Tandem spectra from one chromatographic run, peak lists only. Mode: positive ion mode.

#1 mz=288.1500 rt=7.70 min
113.0252 = 30.9; 131.0359 = 25.5; 147.0675 = 47.8; 149.0463 = 26.2; 171.0511 = 33.1; 173.0291 = 39.1; 173.0654 = 97.6; 175.0456 = 100.0; 187.0457 = 74.3; 189.0606 = 65.2

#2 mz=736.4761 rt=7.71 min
123.0432 = 13.4; 131.0731 = 13.1; 137.0593 = 8.2; 197.0807 = 8.0; 237.1153 = 8.0; 255.1256 = 6.3; 403.1969 = 6.5; 700.4589 = 11.9; 700.9601 = 8.1; 736.4696 = 100.0

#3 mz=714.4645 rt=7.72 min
123.0431 = 16.2; 131.0716 = 12.8; 137.0588 = 9.7; 181.0861 = 6.7; 197.0813 = 7.6; 209.0825 = 7.9; 341.1614 = 8.4; 678.4521 = 7.3; 678.9486 = 9.3; 714.4561 = 100.0

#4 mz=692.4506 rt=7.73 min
123.0437 = 10.8; 131.0729 = 14.4; 181.0873 = 7.3; 197.0804 = 13.2; 209.0818 = 6.2; 237.1103 = 7.6; 255.1234 = 6.6; 656.4377 = 7.3; 656.9387 = 12.1; 692.4443 = 100.0

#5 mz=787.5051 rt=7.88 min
123.0422 = 9.7; 131.0712 = 17.8; 181.0854 = 5.9; 209.0826 = 7.0; 211.0986 = 5.2; 237.1123 = 7.3; 251.1267 = 5.7; 751.4870 = 7.8; 751.9891 = 5.2; 787.4989 = 100.0

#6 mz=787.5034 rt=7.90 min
123.0428 = 11.1; 131.0710 = 21.0; 137.0573 = 9.9; 181.0844 = 7.8; 193.0859 = 7.5; 195.1022 = 7.7; 197.0783 = 10.5; 209.0804 = 8.7; 751.4957 = 10.4; 787.5017 = 100.0

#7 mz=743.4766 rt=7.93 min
123.0433 = 10.5; 131.0714 = 9.8; 137.0586 = 6.6; 197.0819 = 9.1; 209.0813 = 6.9; 237.1104 = 8.0; 311.1487 = 7.4; 385.1891 = 8.0; 707.4642 = 8.0; 743.4711 = 100.0

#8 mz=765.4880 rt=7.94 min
123.0426 = 11.5; 131.0720 = 12.1; 137.0588 = 17.8; 181.0853 = 8.5; 195.1006 = 10.3; 197.0807 = 16.8; 209.0787 = 15.4; 221.1150 = 8.7; 223.0956 = 10.8; 765.4851 = 100.0

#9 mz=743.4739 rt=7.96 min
123.0420 = 22.4; 131.0708 = 13.5; 181.0864 = 17.8; 197.0803 = 11.5; 223.0960 = 11.5; 237.1121 = 13.9; 251.1285 = 11.9; 267.1232 = 11.8; 707.9617 = 12.2; 743.4709 = 100.0

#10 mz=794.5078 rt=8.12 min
123.0419 = 9.4; 131.0715 = 12.6; 137.0596 = 6.1; 181.0845 = 6.1; 197.0802 = 9.3; 209.0800 = 5.6; 211.0957 = 5.5; 255.1205 = 5.7; 758.4894 = 7.2; 794.5043 = 100.0

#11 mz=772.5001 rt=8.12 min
123.0424 = 12.0; 123.0807 = 5.2; 131.0709 = 12.6; 195.0991 = 7.4; 197.0802 = 5.3; 209.0797 = 8.2; 237.1108 = 6.2; 253.1056 = 6.1; 736.4846 = 6.1; 772.4908 = 100.0

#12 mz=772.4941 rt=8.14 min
123.0799 = 6.4; 131.0710 = 9.2; 137.0570 = 7.3; 157.1227 = 6.3; 197.0799 = 10.1; 209.0815 = 7.1; 237.1106 = 6.1; 267.1202 = 6.5; 736.4781 = 7.0; 772.4901 = 100.0

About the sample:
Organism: Homo sapiens
Mass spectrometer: maXis
Material: feces (swab extract)
Extract: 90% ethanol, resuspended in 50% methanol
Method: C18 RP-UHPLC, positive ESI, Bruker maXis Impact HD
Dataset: feeding study
